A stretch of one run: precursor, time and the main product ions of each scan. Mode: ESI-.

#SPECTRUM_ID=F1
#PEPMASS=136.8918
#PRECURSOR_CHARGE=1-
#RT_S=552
m/z, I
79.957, 2.4
93.035, 16.5
93.046, 5.9
99.926, 0.6
136.892, 100.0
//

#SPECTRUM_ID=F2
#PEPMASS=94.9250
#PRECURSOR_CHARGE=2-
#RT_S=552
m/z, I
67.030, 1.3
79.957, 25.8
94.925, 100.0
//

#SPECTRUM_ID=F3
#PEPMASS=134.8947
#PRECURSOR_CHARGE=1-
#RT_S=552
m/z, I
99.926, 1.8
134.895, 100.0
//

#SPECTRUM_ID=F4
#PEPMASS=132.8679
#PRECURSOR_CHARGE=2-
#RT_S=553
m/z, I
75.008, 1.2
132.868, 100.0
//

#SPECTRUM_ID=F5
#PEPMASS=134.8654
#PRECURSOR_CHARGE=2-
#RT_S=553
m/z, I
99.926, 1.9
134.866, 100.0
//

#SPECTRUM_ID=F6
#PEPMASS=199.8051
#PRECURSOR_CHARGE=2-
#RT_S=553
m/z, I
97.041, 7.0
162.839, 96.6
164.836, 86.2
199.805, 100.0
//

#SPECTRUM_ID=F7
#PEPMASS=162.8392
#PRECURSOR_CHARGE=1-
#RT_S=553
m/z, I
119.050, 7.0
125.900, 2.5
127.897, 3.3
132.052, 0.5
162.839, 100.0
//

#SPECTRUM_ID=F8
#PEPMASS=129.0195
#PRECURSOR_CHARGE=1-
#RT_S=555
m/z, I
85.029, 100.0
129.020, 10.3
//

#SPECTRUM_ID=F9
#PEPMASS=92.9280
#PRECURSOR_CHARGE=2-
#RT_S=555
m/z, I
92.928, 100.0
93.034, 1.8
//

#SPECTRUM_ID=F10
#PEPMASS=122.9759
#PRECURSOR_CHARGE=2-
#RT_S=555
m/z, I
59.013, 1.3
64.970, 2.4
79.957, 59.8
94.981, 53.3
122.976, 100.0
//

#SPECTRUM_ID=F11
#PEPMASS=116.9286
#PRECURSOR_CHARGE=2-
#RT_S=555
m/z, I
59.013, 2.2
73.029, 4.4
99.926, 12.2
116.929, 100.0
//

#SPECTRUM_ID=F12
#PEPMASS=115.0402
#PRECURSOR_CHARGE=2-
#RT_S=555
m/z, I
69.034, 19.2
71.013, 22.4
71.050, 38.6
97.030, 1.3
97.931, 6.2
113.024, 3.3
115.040, 100.0
//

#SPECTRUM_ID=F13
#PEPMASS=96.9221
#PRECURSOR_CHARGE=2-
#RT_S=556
m/z, I
69.034, 1.5
74.417, 0.8
78.959, 3.8
81.953, 6.2
85.662, 0.8
87.768, 0.8
88.009, 0.8
91.070, 0.8
92.196, 0.9
96.922, 100.0
//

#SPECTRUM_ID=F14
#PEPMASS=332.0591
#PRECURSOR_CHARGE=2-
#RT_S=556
m/z, I
76.647, 71.8
91.632, 73.3
169.789, 75.9
198.415, 73.1
203.599, 72.7
269.492, 73.9
277.916, 80.6
302.778, 77.8
343.732, 85.4
351.189, 100.0
//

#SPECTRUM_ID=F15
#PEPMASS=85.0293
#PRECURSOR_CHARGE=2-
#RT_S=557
m/z, I
56.261, 0.5
85.029, 100.0
//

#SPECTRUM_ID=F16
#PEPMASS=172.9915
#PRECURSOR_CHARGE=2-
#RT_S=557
m/z, I
59.013, 0.6
79.957, 4.7
93.035, 0.7
109.030, 1.6
111.082, 1.5
172.992, 100.0
//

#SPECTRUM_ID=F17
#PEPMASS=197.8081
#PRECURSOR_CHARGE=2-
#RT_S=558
m/z, I
160.842, 36.7
162.839, 100.0
197.808, 76.4
//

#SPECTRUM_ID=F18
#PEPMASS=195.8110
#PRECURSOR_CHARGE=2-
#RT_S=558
m/z, I
70.946, 3.3
72.943, 2.7
91.633, 2.9
158.847, 2.1
160.842, 100.0
195.811, 58.3
//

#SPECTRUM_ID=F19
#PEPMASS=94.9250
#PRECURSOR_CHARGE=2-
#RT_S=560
m/z, I
79.957, 30.7
94.925, 100.0
//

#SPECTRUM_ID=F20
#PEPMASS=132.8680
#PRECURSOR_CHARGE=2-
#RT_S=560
m/z, I
75.008, 1.4
132.868, 100.0
//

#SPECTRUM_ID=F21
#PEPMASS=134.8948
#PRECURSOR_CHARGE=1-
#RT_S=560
m/z, I
99.926, 1.3
134.895, 100.0
//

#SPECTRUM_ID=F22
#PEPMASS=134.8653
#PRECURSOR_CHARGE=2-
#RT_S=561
m/z, I
91.634, 1.7
99.926, 3.1
134.866, 100.0
//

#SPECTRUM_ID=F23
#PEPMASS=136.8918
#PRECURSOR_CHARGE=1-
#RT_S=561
m/z, I
79.957, 2.6
93.035, 17.2
93.046, 10.8
99.926, 0.6
136.892, 100.0
//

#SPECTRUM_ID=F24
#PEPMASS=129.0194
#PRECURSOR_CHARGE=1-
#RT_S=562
m/z, I
85.029, 100.0
129.019, 8.8
//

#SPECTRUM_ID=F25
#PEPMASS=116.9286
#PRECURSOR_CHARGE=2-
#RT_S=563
m/z, I
59.013, 2.6
71.050, 0.7
73.029, 6.7
87.045, 0.8
99.926, 12.2
116.929, 100.0
//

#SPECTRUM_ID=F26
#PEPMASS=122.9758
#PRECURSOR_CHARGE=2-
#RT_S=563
m/z, I
64.970, 2.5
79.957, 61.2
94.981, 55.0
122.976, 100.0
//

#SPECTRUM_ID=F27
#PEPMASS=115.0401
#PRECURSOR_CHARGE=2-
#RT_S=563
m/z, I
69.034, 14.6
71.013, 17.2
71.050, 43.9
97.030, 5.3
97.931, 5.0
113.024, 2.9
115.040, 100.0
//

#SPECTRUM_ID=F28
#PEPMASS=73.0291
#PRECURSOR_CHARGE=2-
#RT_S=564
m/z, I
55.018, 11.9
73.029, 100.0
//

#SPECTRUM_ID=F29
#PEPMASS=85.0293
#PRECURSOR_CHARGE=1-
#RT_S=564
m/z, I
60.016, 0.5
85.029, 100.0
//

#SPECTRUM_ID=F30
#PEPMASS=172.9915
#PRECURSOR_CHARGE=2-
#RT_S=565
m/z, I
59.013, 1.2
79.957, 4.7
91.632, 0.6
93.034, 0.9
109.030, 1.7
111.082, 6.0
115.040, 3.6
129.092, 0.8
154.948, 1.1
172.992, 100.0
//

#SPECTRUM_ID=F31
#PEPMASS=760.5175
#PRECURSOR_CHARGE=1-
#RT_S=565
m/z, I
78.959, 54.6
96.970, 8.3
152.996, 100.0
253.217, 33.5
255.233, 82.9
281.249, 44.0
283.264, 95.8
391.227, 3.7
419.257, 3.4
437.268, 2.9
//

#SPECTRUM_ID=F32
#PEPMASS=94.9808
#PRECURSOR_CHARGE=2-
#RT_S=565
m/z, I
76.970, 3.0
79.957, 32.7
94.981, 100.0
//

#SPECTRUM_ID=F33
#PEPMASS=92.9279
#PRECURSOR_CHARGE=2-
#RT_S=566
m/z, I
92.928, 100.0
93.035, 16.5
93.046, 2.3
//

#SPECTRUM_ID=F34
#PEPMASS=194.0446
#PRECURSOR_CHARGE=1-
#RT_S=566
m/z, I
73.987, 3.7
74.007, 11.5
75.010, 4.3
76.002, 100.0
//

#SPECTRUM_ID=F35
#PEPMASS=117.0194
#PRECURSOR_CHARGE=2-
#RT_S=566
m/z, I
59.013, 27.3
73.029, 60.9
87.045, 8.4
99.926, 100.0
117.019, 11.3
//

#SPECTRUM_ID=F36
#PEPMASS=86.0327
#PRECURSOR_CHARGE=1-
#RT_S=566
m/z, I
50.340, 1.0
52.727, 1.0
80.418, 1.4
83.742, 1.2
86.033, 100.0
//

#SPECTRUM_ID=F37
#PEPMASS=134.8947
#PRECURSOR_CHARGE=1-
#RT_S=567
m/z, I
99.926, 1.1
134.895, 100.0
//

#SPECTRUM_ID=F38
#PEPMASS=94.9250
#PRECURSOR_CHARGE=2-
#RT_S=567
m/z, I
76.970, 6.4
79.957, 100.0
94.925, 89.4
//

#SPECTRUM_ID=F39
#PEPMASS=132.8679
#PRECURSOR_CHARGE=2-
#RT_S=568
m/z, I
63.557, 0.8
71.013, 0.6
75.008, 3.1
91.634, 1.3
115.004, 1.1
132.868, 100.0
//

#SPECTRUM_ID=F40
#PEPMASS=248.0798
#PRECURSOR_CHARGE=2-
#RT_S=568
m/z, I
53.116, 1.3
62.083, 1.5
79.957, 1.2
176.994, 0.6
177.498, 1.3
184.002, 25.3
184.506, 9.9
185.008, 1.5
191.010, 0.6
248.080, 100.0
//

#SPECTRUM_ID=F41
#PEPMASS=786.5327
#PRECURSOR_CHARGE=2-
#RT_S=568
m/z, I
78.959, 37.9
91.632, 2.2
96.970, 5.3
152.996, 69.5
279.233, 16.8
281.249, 100.0
283.264, 58.1
417.241, 2.4
//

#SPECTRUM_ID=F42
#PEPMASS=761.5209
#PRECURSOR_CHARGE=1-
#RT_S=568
m/z, I
78.959, 58.5
152.996, 100.0
253.217, 21.8
254.221, 16.9
255.233, 58.0
256.237, 37.6
281.249, 26.9
282.252, 19.3
283.264, 61.5
284.268, 53.8
//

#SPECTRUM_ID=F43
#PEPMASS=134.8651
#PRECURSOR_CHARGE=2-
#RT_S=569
m/z, I
99.926, 2.0
134.866, 100.0
//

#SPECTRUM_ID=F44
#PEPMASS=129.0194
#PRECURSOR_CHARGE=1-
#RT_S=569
m/z, I
85.029, 100.0
129.019, 10.0
//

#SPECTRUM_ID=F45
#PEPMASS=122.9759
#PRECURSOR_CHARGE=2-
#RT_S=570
m/z, I
64.970, 2.2
79.957, 62.4
94.981, 53.8
122.976, 100.0
//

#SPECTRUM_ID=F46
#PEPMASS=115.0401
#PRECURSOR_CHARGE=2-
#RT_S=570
m/z, I
69.034, 16.1
71.013, 17.6
71.050, 37.0
97.030, 2.9
97.931, 3.0
113.025, 3.3
115.040, 100.0
//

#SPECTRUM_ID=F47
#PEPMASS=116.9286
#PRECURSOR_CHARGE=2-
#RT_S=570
m/z, I
59.013, 3.8
71.050, 0.7
73.029, 7.6
87.045, 1.5
99.926, 12.2
116.929, 100.0
//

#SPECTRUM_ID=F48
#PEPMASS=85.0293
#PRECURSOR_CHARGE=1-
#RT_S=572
m/z, I
85.029, 100.0
//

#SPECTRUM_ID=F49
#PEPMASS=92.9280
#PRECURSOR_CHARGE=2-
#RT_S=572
m/z, I
91.633, 2.6
92.928, 100.0
93.035, 5.9
//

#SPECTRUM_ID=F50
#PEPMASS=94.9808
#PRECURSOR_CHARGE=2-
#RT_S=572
m/z, I
76.970, 1.2
79.957, 33.5
91.632, 1.1
91.635, 0.7
94.981, 100.0
//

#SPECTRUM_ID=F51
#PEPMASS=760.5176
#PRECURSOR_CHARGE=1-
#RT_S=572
m/z, I
78.959, 53.8
96.970, 9.1
152.996, 100.0
253.217, 33.2
255.233, 84.4
281.249, 39.1
283.264, 98.1
391.226, 3.3
419.258, 3.3
437.268, 3.3
//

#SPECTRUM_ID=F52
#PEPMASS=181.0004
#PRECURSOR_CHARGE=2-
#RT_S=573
m/z, I
72.993, 13.8
93.034, 3.4
119.050, 24.9
122.976, 9.0
135.045, 42.1
137.011, 8.7
137.995, 93.4
163.040, 71.7
181.001, 100.0
//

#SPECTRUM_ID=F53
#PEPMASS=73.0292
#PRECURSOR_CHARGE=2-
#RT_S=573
m/z, I
55.018, 13.6
55.881, 0.7
61.503, 0.8
65.066, 0.7
67.111, 0.7
70.871, 0.8
71.424, 0.8
73.029, 100.0
85.787, 0.8
88.671, 0.9
//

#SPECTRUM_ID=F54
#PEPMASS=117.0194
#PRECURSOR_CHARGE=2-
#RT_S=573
m/z, I
59.013, 38.4
71.050, 10.3
73.029, 74.0
87.045, 16.4
99.926, 100.0
117.019, 12.9
//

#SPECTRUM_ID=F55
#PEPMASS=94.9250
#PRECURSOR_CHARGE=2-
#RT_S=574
m/z, I
76.970, 1.6
79.957, 52.7
94.925, 100.0
//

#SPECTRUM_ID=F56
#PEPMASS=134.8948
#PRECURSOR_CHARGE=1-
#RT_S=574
m/z, I
99.926, 1.6
134.895, 100.0
//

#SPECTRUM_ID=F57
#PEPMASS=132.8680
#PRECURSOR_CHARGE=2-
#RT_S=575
m/z, I
71.013, 0.5
72.993, 0.6
75.008, 2.6
115.004, 0.8
132.868, 100.0
//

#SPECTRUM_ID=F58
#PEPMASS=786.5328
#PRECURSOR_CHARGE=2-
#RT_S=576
m/z, I
78.959, 38.9
96.970, 6.9
152.996, 70.8
255.233, 2.1
279.233, 19.7
281.249, 100.0
283.264, 57.5
417.241, 3.1
435.251, 2.0
//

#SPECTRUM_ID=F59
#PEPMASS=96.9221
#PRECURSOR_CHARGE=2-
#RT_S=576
m/z, I
57.216, 0.8
57.659, 0.7
69.034, 1.5
76.852, 0.7
78.959, 9.9
81.034, 1.0
81.953, 9.0
88.380, 0.8
96.922, 100.0
114.400, 0.8
//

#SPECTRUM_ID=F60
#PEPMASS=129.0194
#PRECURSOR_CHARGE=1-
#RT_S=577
m/z, I
85.029, 100.0
129.019, 8.9
//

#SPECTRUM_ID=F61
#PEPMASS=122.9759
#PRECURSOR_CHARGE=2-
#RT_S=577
m/z, I
64.970, 2.4
79.957, 61.4
94.981, 54.8
122.976, 100.0
//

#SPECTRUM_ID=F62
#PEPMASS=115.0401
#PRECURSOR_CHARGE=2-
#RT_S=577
m/z, I
69.034, 17.9
71.013, 15.1
71.050, 34.4
97.030, 10.5
97.931, 1.5
113.024, 3.1
115.040, 100.0
//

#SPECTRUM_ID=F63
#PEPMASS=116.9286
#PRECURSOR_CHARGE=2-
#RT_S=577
m/z, I
59.013, 6.8
71.050, 1.8
73.029, 13.4
87.045, 1.0
99.009, 0.7
99.926, 11.8
116.929, 100.0
//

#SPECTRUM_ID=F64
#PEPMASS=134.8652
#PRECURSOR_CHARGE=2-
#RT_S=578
m/z, I
99.926, 2.6
134.866, 100.0
//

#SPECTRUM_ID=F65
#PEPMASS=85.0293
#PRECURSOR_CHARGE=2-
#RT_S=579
m/z, I
85.029, 100.0
91.307, 0.6
99.276, 0.5
102.560, 0.6
//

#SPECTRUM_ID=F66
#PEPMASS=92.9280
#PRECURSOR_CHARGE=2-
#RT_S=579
m/z, I
92.928, 100.0
93.035, 7.2
//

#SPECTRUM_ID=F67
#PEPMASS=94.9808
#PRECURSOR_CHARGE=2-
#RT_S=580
m/z, I
67.030, 0.7
76.970, 1.2
79.957, 32.5
94.981, 100.0
//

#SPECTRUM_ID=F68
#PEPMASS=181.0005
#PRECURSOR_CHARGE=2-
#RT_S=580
m/z, I
72.993, 13.4
93.034, 2.1
119.050, 27.1
122.976, 8.9
135.045, 49.9
137.010, 6.4
137.995, 89.5
163.040, 68.0
181.001, 100.0
//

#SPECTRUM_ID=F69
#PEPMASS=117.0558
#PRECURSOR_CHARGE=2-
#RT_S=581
m/z, I
59.013, 83.8
71.050, 17.2
73.029, 100.0
87.045, 3.0
99.009, 7.8
99.926, 68.7
117.056, 52.9
//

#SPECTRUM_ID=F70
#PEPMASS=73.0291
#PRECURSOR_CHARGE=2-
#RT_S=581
m/z, I
52.746, 0.6
55.018, 8.7
56.712, 0.5
61.106, 0.7
62.428, 0.9
70.555, 0.7
73.029, 100.0
79.328, 0.6
83.079, 0.7
84.114, 0.8
//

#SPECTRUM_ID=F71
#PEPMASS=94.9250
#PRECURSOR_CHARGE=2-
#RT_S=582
m/z, I
76.970, 1.5
79.957, 44.1
94.925, 100.0
//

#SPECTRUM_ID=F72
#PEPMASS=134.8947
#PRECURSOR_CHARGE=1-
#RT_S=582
m/z, I
99.926, 1.3
134.895, 100.0
//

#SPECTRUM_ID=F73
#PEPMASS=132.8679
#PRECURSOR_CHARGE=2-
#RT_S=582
m/z, I
75.008, 1.9
91.633, 0.6
115.004, 1.1
132.868, 100.0
//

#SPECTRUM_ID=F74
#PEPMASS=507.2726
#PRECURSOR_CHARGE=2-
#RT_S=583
m/z, I
152.996, 7.0
279.233, 100.0
//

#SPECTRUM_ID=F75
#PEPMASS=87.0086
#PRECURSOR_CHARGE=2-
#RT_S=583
m/z, I
51.273, 3.3
53.193, 3.2
54.085, 3.6
57.964, 3.3
60.150, 4.4
78.708, 3.5
87.009, 100.0
91.442, 3.7
102.178, 4.1
//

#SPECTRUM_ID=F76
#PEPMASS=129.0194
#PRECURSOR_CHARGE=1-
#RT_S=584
m/z, I
85.029, 100.0
129.019, 9.6
//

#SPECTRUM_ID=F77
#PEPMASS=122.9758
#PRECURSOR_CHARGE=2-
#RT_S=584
m/z, I
59.013, 1.3
64.970, 2.7
79.957, 63.7
94.981, 54.5
122.976, 100.0
//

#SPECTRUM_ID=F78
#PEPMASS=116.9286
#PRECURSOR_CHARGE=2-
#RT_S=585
m/z, I
59.013, 32.3
71.050, 3.8
73.029, 23.4
99.009, 1.9
99.926, 10.9
116.929, 100.0
//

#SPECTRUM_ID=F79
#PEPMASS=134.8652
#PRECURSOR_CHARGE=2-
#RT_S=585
m/z, I
99.926, 2.7
134.866, 100.0
//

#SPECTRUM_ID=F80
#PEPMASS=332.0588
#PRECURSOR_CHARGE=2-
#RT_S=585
m/z, I
67.172, 73.3
70.044, 67.6
72.006, 77.9
76.714, 72.7
154.506, 77.0
155.861, 74.1
163.442, 88.9
238.225, 100.0
266.247, 81.8
271.239, 81.3
//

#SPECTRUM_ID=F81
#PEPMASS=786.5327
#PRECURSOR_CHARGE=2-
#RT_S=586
m/z, I
78.959, 39.3
96.970, 6.5
152.996, 71.7
279.233, 17.2
281.249, 100.0
283.264, 59.2
417.242, 2.4
//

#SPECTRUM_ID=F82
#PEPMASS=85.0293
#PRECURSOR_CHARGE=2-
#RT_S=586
m/z, I
66.675, 0.6
76.314, 0.6
85.029, 100.0
92.852, 0.5
94.359, 0.5
//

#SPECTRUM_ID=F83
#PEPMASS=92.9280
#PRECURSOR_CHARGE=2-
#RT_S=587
m/z, I
92.928, 100.0
93.035, 9.9
//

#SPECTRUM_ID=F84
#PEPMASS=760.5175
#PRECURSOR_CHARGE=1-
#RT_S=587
m/z, I
78.959, 54.9
96.970, 7.8
152.996, 100.0
253.217, 33.2
255.233, 81.9
281.249, 41.5
283.264, 98.6
391.226, 3.6
419.257, 3.7
437.267, 2.9
//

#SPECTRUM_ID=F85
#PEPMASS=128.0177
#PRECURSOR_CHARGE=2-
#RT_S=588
m/z, I
57.975, 76.4
58.996, 14.3
74.991, 4.2
84.045, 9.0
84.999, 4.8
85.029, 7.0
86.007, 26.9
94.030, 3.8
101.007, 100.0
128.018, 92.2
//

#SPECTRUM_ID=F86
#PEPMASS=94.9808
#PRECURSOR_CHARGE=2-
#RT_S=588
m/z, I
67.030, 1.0
76.970, 1.4
79.957, 30.9
94.981, 100.0
//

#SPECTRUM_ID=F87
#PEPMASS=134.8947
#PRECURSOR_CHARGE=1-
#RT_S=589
m/z, I
99.926, 1.5
134.895, 100.0
//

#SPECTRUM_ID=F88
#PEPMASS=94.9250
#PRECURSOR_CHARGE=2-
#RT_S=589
m/z, I
76.970, 3.2
79.957, 55.9
94.925, 100.0
//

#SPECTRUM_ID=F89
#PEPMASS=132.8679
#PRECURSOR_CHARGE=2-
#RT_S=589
m/z, I
63.569, 0.5
71.013, 0.5
75.008, 2.8
132.868, 100.0
//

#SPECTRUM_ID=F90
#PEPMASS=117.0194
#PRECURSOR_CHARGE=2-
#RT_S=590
m/z, I
59.013, 100.0
71.050, 6.9
73.029, 69.7
99.009, 5.7
99.926, 17.9
117.019, 21.1
//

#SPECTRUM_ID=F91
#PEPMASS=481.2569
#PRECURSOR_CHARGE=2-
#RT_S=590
m/z, I
152.996, 8.2
253.217, 100.0
//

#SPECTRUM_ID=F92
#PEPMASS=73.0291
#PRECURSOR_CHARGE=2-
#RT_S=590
m/z, I
55.018, 8.5
59.322, 0.5
73.029, 100.0
//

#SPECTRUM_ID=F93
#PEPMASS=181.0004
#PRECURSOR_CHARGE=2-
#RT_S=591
m/z, I
72.993, 20.8
119.050, 39.5
122.976, 9.0
135.045, 69.0
137.011, 8.3
137.995, 85.6
163.040, 100.0
181.001, 89.7
//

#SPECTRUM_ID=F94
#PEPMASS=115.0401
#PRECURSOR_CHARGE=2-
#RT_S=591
m/z, I
69.034, 19.2
71.013, 15.6
71.050, 41.2
97.029, 10.1
97.931, 1.0
113.024, 3.2
115.040, 100.0
//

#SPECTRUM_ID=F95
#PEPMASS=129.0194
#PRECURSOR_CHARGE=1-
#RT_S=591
m/z, I
85.029, 100.0
129.019, 9.9
//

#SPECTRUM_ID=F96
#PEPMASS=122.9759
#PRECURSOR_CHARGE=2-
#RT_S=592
m/z, I
64.970, 2.4
79.957, 62.5
94.981, 53.7
122.976, 100.0
//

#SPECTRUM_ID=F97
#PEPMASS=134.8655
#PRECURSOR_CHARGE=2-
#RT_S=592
m/z, I
99.926, 3.1
134.866, 100.0
//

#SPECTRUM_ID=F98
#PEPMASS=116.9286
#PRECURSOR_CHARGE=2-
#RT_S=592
m/z, I
59.013, 32.2
71.050, 5.1
73.029, 63.9
99.009, 6.0
99.926, 11.4
116.929, 100.0
//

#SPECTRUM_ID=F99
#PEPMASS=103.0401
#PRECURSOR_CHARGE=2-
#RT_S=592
m/z, I
73.029, 100.0
103.040, 21.6
//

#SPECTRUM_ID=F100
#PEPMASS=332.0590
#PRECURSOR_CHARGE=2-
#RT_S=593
m/z, I
120.725, 86.7
131.257, 79.1
156.942, 84.0
196.667, 79.2
206.854, 78.5
222.834, 94.2
248.265, 84.8
259.690, 87.2
280.566, 83.3
326.198, 100.0
//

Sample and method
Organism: Mus musculus
Instrument: Thermo Exactive Plus Orbitrap
Run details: genotype: wild type; material: bone marrow-derived macrophages; time: 9 h; treatment: medium control (no LPS, complete medium); method: HILIC, negative mode; chromatography: HILIC; XBridge BEH Amide (150 x 2.1mm, 2.5um)
Project: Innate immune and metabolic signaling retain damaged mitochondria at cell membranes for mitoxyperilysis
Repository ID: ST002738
